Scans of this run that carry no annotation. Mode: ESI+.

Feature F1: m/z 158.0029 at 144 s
mz,intensity
72.0814,4
78.9976,9
86.0972,3
97.0079,36
106.9923,23
113.0600,5
125.0026,100
148.0187,4

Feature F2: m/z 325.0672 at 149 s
mz,intensity
80.9483,100
91.0545,23
215.0025,22
224.7880,22
253.0553,47
265.0302,12
280.1100,13
288.0706,18
308.1041,15

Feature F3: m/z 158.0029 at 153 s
mz,intensity
72.0815,4
78.9975,8
97.0079,34
106.9922,24
113.0598,4
125.0026,100
130.0651,6
148.0179,3

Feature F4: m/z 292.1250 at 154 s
mz,intensity
70.0405,100
125.0154,19
224.7973,10
232.2202,4
292.1239,29

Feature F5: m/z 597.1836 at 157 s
mz,intensity
218.0251,8
297.0710,3
343.0767,100
353.0617,17
371.0721,5
569.1882,12

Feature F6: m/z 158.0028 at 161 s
mz,intensity
72.0815,3
78.9976,10
97.0080,36
106.9923,20
113.0600,4
125.0026,100
148.0186,3

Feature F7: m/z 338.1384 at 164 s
mz,intensity
84.9602,100
102.9703,16
174.9811,5
185.0909,5
224.7934,12
224.8152,7
269.1176,9
287.1281,43
305.1374,43
315.1223,50
333.1346,31

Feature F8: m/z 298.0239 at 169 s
mz,intensity
62.9824,9
71.9826,11
201.9908,100
224.8065,3
298.0230,32

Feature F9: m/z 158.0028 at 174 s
mz,intensity
72.0815,5
78.9976,9
97.0080,36
106.9922,24
113.0600,4
125.0026,100
148.0186,3

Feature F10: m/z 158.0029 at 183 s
mz,intensity
72.0812,4
78.9976,9
97.0079,36
106.9922,19
113.0597,4
125.0026,100
148.0181,3

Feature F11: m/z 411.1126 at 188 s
mz,intensity
60.9191,4
94.9332,5
196.1818,5
220.0152,30
273.1258,6
303.3381,6
379.0849,100
411.1112,14

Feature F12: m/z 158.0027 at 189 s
mz,intensity
72.0814,5
78.9975,8
97.0079,34
106.9922,23
113.0599,4
125.0025,100
148.0181,3

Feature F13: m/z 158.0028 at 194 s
mz,intensity
72.0814,4
78.9976,11
97.0080,37
106.9922,22
113.0601,5
125.0026,100
148.0187,4

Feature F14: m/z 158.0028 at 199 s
mz,intensity
72.0814,4
78.9975,9
97.0079,32
106.9922,19
113.0600,4
125.0026,100
148.0184,4

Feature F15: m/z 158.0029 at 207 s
mz,intensity
72.0813,5
78.9976,9
97.0080,37
106.9922,22
113.0602,4
125.0026,100
148.0183,4

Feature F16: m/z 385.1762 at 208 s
mz,intensity
213.0741,5
221.1253,11
221.1510,8
255.1128,15
305.9988,4
355.1735,3
367.1635,6
385.1771,100

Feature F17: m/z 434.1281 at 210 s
mz,intensity
272.1177,16
273.1257,100
276.1129,2
288.1108,3
304.1077,10
305.1155,49
434.1276,49

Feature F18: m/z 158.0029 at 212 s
mz,intensity
72.0813,5
78.9975,8
97.0080,36
106.9923,22
113.0600,4
125.0026,100
148.0185,4

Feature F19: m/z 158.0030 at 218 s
mz,intensity
72.0813,5
78.9975,8
97.0080,38
106.9922,23
113.0598,4
125.0026,100
148.0188,4

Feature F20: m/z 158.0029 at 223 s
mz,intensity
72.0814,4
78.9976,10
97.0080,36
106.9923,22
113.0598,5
125.0026,100
148.0187,5

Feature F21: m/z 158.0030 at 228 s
mz,intensity
72.0814,4
78.9976,8
97.0080,33
106.9922,22
113.0598,4
125.0026,100
148.0185,4

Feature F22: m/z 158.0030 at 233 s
mz,intensity
72.0814,6
78.9975,9
97.0080,35
106.9922,22
113.0600,4
125.0026,100
148.0185,3

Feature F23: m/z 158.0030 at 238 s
mz,intensity
72.0813,5
78.9976,8
97.0080,36
106.9922,21
113.0601,4
125.0026,100
148.0181,4

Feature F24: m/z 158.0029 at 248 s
mz,intensity
72.0813,5
78.9975,8
97.0079,33
106.9923,23
113.0599,4
125.0026,100
148.0185,4

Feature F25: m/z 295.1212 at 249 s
mz,intensity
69.0705,4
70.0406,82
71.0376,6
71.0439,14
127.0124,100
128.0157,74
140.9914,4
141.9950,4
219.7819,3
295.1212,20

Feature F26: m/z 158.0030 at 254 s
mz,intensity
72.0814,6
78.9975,8
97.0080,36
106.9922,22
113.0601,5
125.0026,100
148.0177,4

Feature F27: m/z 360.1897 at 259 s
mz,intensity
51.0391,6
74.0971,13
90.0372,5
127.1200,6
218.7862,32
218.8118,20
246.3047,7
302.3428,6
302.9591,6
303.3376,10
360.1891,100

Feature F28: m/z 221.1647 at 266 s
mz,intensity
73.0475,24
90.9768,8
91.0578,57
179.1181,17
221.1649,100

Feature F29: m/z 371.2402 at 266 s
mz,intensity
70.0659,6
71.0293,3
91.0579,9
159.0430,4
215.8477,4
220.0147,27
276.0860,4
329.1928,15
371.2400,100

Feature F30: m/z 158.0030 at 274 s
mz,intensity
57.0706,2
72.0815,6
78.9975,9
95.0494,2
97.0080,35
102.0916,6
106.9923,23
113.0601,4
125.0026,100
148.0184,5

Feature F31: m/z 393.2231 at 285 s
mz,intensity
71.9603,4
136.0757,33
178.9034,4
219.2464,34
341.3699,4
393.2242,100

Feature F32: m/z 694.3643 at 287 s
mz,intensity
57.0706,11
74.0969,100
303.3381,8
396.4481,5
435.2515,6
501.2080,5

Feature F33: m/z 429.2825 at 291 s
mz,intensity
64.9140,4
73.0487,4
219.7646,33
387.2354,11
429.2826,100

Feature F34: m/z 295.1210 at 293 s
mz,intensity
70.0405,100
71.0376,8
71.0439,16
127.0123,15
128.0157,11
295.1210,11

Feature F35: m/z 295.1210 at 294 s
mz,intensity
70.0406,100
71.0377,14
71.0439,27
72.0410,2
127.0124,13
128.0157,15
129.0191,4

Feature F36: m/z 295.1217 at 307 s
mz,intensity
67.9259,2
70.0406,100
71.0373,6
71.0439,13
127.0124,13
128.0157,11
224.7897,5
285.0993,3
295.1207,7

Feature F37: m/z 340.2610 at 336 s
mz,intensity
57.0706,14
57.9285,3
74.0970,100
98.9846,47
127.8990,3
145.9860,3
155.0464,5
201.9648,3
223.2077,7
271.8760,3

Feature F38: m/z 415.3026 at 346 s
mz,intensity
90.9821,6
118.9825,5
119.0856,6
124.0727,6
258.0294,7
303.3201,13
415.3027,100

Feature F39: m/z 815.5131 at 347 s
mz,intensity
74.0965,10
184.0728,8
224.8181,17
428.1541,5
708.1545,6
815.5120,100

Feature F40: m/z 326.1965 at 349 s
mz,intensity
78.0885,3
153.0026,12
155.0191,19
171.0138,100
221.1022,16
237.0973,37
303.1800,24

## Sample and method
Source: Bacillus subtilis
Mass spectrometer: Q Exactive HF
Preparation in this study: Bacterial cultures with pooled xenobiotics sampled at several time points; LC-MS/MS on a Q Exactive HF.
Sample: time: time point 6; method: Q Exactive HF
Data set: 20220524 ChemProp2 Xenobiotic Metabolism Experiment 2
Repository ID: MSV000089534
